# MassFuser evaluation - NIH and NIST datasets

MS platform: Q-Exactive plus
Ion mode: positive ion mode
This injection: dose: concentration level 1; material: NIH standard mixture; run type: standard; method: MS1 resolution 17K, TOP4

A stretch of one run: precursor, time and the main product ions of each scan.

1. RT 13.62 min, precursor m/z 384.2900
strong (>30%): 384.2877
medium (5-30%): 341.1493
weak (<5%): 59.0495 95.9779 120.8858 180.8871 201.8807 358.2025

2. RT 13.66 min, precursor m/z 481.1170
strong (>30%): 258.1034 270.1039 272.1196 274.1355 299.0372 317.0495 326.0233 340.0398 345.0429 348.0820 366.0911 380.0709 394.0869 422.0817
medium (5-30%): 269.0965 273.1235 277.1235 290.1302 292.1458 298.0466 300.0417 304.1462 305.1542 312.0086 316.0571 322.0323 339.0318 342.0202 343.0279 344.0364 360.0450 367.0280 381.0782 382.0895 395.0903 439.1307

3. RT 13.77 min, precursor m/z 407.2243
strong (>30%): 69.0703 163.0391
medium (5-30%): 135.0439 137.0234 164.0427 189.1279 201.0126 267.1013 283.0961 295.0951 339.1600 344.2946 347.1606 351.1622 389.2128
weak (<5%): 91.0543 147.0809 161.0598 185.0600 199.0156 199.0759 211.1121 213.0913 237.0917 241.0872 265.0858 284.0995 309.1112

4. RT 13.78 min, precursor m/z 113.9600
strong (>30%): 71.0295
medium (5-30%): 55.9349 71.9297 72.9375 80.0347 90.0008 90.9478 91.0009 99.0062 100.0059
weak (<5%): 62.0242 81.9958 91.9996 96.0809 100.0243 113.9639

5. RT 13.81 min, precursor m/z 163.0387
strong (>30%): 84.9599 163.0389
medium (5-30%): 102.9702 105.0332 113.9637 116.9661 139.9823 140.0296
weak (<5%): 68.9973 72.9376 73.0762 80.9451 90.8693 90.9475 100.0245 120.9810 121.0159 135.0811

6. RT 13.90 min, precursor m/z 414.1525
strong (>30%): 291.0067 304.0754 309.0182 318.0554 368.1442 373.0862 391.0966
medium (5-30%): 55.9350 119.0858 174.0680 179.9875 195.9808 206.0392 214.9768 220.0184 223.9767 237.9924 248.0135 262.0294 287.0732 288.0437 294.0544 302.0234 303.0684 305.0227 305.0805 317.0245 323.0332 331.0637 358.0872 366.1289 374.0900 392.1004
weak (<5%): 163.9921 274.0650 319.0614

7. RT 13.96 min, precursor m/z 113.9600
strong (>30%): 71.0295
medium (5-30%): 62.0241 71.9296 72.9375 80.0347 90.0009 90.9478 91.0009 99.0061 100.0060 100.0246
weak (<5%): 55.9349 79.0543 96.0809

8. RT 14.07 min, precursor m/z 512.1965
strong (>30%): 253.0390 271.0489 307.0848 325.0957 489.1804
medium (5-30%): 59.0497 289.0565 343.1071 471.1711
weak (<5%): 89.0596 133.8664 165.8297 179.0474 229.0398 229.1729 253.0631 272.0505 326.1003 331.9824

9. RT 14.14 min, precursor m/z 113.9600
strong (>30%): 71.0295
medium (5-30%): 71.9297 72.9375 80.0347 90.0009 90.9477 91.0009 99.0060 100.0059
weak (<5%): 55.9349 59.0609 62.0242 96.0809 100.0250

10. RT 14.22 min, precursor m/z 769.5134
strong (>30%): 326.2091 400.2827
medium (5-30%): 106.0629 160.0737 201.1126 214.1206 285.2064 298.1775 312.1932 314.2085 327.2123 382.2723 401.2861
weak (<5%): 174.0887 218.1146 228.1353 231.1362 257.1746 274.1769 300.1929 302.2087 392.2221

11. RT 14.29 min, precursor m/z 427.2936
strong (>30%): 427.2940
medium (5-30%): 59.0610 67.0900 89.0602 274.2145
weak (<5%): 57.0323

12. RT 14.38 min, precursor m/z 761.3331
strong (>30%): 219.1017 269.0809
medium (5-30%): 163.0391 213.0918 270.0836 382.2724 383.2770 409.2051
weak (<5%): 84.9438 104.8787 123.0441 125.9366 184.0753 197.8918 231.1016 245.9791 279.0653 297.0748 429.4624

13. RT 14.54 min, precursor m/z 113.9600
strong (>30%): 71.0294 91.0009
medium (5-30%): 62.0244 72.9374 80.0347 90.0008 90.9478 99.0061 100.0059
weak (<5%): 55.9351 59.0610 71.9297 72.0812 100.0243

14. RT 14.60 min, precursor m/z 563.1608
strong (>30%): 476.1290
medium (5-30%): 329.1190 461.1039 477.1325 480.1379 481.1351
weak (<5%): 250.9648 407.0597 420.0630 482.1334 494.1395

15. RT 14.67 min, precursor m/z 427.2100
strong (>30%): 427.2101
medium (5-30%): 181.0870 371.1500
weak (<5%): 57.1595 81.7938 82.3424 110.5341 195.5280

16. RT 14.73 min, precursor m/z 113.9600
strong (>30%): 71.0295
medium (5-30%): 62.0243 71.9297 72.9375 80.0346 90.0009 90.9478 91.0009 99.0062 100.0057
weak (<5%): 55.9350 73.0763 96.0810 100.0246

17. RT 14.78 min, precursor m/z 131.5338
strong (>30%): 88.0044 97.0097
medium (5-30%): 87.0042 89.0021 98.0073 115.9642
weak (<5%): 71.9297 78.9991 89.9398 98.0172 99.0035 100.0145 107.9506 113.9639 116.9724 117.9596 122.0193 125.9612

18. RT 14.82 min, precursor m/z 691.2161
strong (>30%): 607.1625 637.2078
medium (5-30%): 608.1595 638.2087 661.2039
weak (<5%): 94.8609 124.8797 149.0013 318.8897 485.7563 631.1618

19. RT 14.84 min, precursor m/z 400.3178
strong (>30%): 400.3189
medium (5-30%): 57.0704 71.0862 83.0855 160.9545 194.2491 268.3351 285.1133 311.2934
weak (<5%): 61.0664

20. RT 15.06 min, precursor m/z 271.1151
strong (>30%): 271.1158
medium (5-30%): 66.0037 230.1395

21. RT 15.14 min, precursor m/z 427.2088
strong (>30%): 427.2089
medium (5-30%): 120.0808 371.1468
weak (<5%): 70.0738

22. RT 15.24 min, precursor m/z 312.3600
strong (>30%): 312.3613
weak (<5%): 57.0703 58.0655 60.0813 71.0861 85.1013 91.0539 95.0855 107.9670 138.9253 153.9621 192.9119 208.8124 230.0889 248.8996 281.2191 284.3565

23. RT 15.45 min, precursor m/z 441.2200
strong (>30%): 275.1279 317.1383
medium (5-30%): 318.1446 441.2238
weak (<5%): 90.9763 172.2013 227.9285 254.2704 385.1644

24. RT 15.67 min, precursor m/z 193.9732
strong (>30%): 58.0657 135.0442
weak (<5%): 107.0495 148.9771

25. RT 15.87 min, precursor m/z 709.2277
strong (>30%): 327.1228
medium (5-30%): 105.0335 105.0547 181.8409 238.0837 251.0714 253.0498 269.0803 279.0660 283.0957 311.0920 315.1200 328.1257 343.1179 365.0995 395.1107 690.8073
weak (<5%): 69.0996 77.9683 99.1064 225.0901 276.3476 367.1185 406.0697 625.1378

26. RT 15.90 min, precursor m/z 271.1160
strong (>30%): 271.1154
medium (5-30%): 124.0864 154.9856 175.0198
weak (<5%): 57.9275 71.0860 72.8807 148.0875 238.9126

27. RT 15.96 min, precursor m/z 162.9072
strong (>30%): 84.9599
medium (5-30%): 102.9706 105.0338 107.0498 120.9811 121.0167 132.0681 139.0274 139.9826
weak (<5%): 56.9654

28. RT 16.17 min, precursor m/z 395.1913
strong (>30%): 395.1902
medium (5-30%): 57.0705 89.0602 195.1225 233.0108 239.0236 251.0228 294.0770 320.2626
weak (<5%): 58.8907 59.0816 81.1089

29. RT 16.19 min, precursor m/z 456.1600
strong (>30%): 341.0839 342.0901 410.1533
medium (5-30%): 184.8888 291.0314 359.0951 395.1319
weak (<5%): 121.1019 172.0883 220.9892 239.0009 250.9981 264.9807 273.0196 278.0217 290.0215 293.0461 306.0184 309.0417 315.6723 326.0604 339.0699 367.0972 411.1591

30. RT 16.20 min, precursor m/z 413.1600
strong (>30%): 145.0160 195.0684 295.0471 343.0848
medium (5-30%): 152.0505 155.0009 191.0368 193.0521 197.0479 209.0484 211.0629 249.1147 275.0216 277.0369 305.0324 315.0882 344.0907 357.1063 385.1708 413.1625

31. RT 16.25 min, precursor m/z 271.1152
strong (>30%): 271.1152
weak (<5%): 55.9951 184.7766

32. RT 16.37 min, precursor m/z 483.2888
strong (>30%): 297.2107 312.2206 339.2091 398.2736 416.2844 442.2637 460.2749
medium (5-30%): 56.9654 74.9757 89.0598 92.9860 109.9917 128.0020 283.2052 295.1933 307.2195 315.2215 324.2210 325.2286 330.2306 338.2355 387.2562 399.2782 414.2962 415.2986 417.2866 443.2685
weak (<5%): 128.0375 176.0394 185.9186 216.0089 267.1984 294.2091 436.7563 461.2773

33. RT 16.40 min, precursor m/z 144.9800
strong (>30%): 121.9664
medium (5-30%): 62.9295 85.0398 103.9557
weak (<5%): 59.0609 84.9599 116.9720 144.9823

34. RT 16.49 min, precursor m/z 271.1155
strong (>30%): 271.1153
medium (5-30%): 57.0705 227.1974

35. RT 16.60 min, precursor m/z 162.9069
strong (>30%): 84.9599 139.0272 139.9823
medium (5-30%): 90.9769 102.9701 105.0338 121.0167 139.9141

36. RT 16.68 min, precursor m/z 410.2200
strong (>30%): 55.9350 72.9374 90.9480 113.9639 131.9744
medium (5-30%): 73.9452 89.0598 89.9398 105.9347 113.9765 128.9635 129.9713 131.9863 133.9662 143.9865 147.9818 149.9611 151.9768 188.0127 277.1227 350.3046 364.1911 365.1938
weak (<5%): 51.9294 90.9772 107.9503 114.9689 127.9921 144.9582 238.2218 268.1138

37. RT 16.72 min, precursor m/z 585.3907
strong (>30%): 59.0609
medium (5-30%): 275.1279 317.1390 335.1475
weak (<5%): 89.0598 336.1524 382.8599 459.2725 467.7851

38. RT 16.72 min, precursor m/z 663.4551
strong (>30%): 383.1425 439.2051 495.2644 551.3314
medium (5-30%): 57.0704 126.9198 266.8939 268.8179 296.0503 327.0791 496.2700 607.3889 641.8971

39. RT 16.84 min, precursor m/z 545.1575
strong (>30%): 253.0863 293.0780
medium (5-30%): 136.8905 239.1703 294.0830 545.1593

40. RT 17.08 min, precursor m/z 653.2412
strong (>30%): 327.1230
medium (5-30%): 196.2303 297.0743 328.1260 516.4760 653.2385
weak (<5%): 65.0707 82.0330 229.9087 284.8570 319.9326
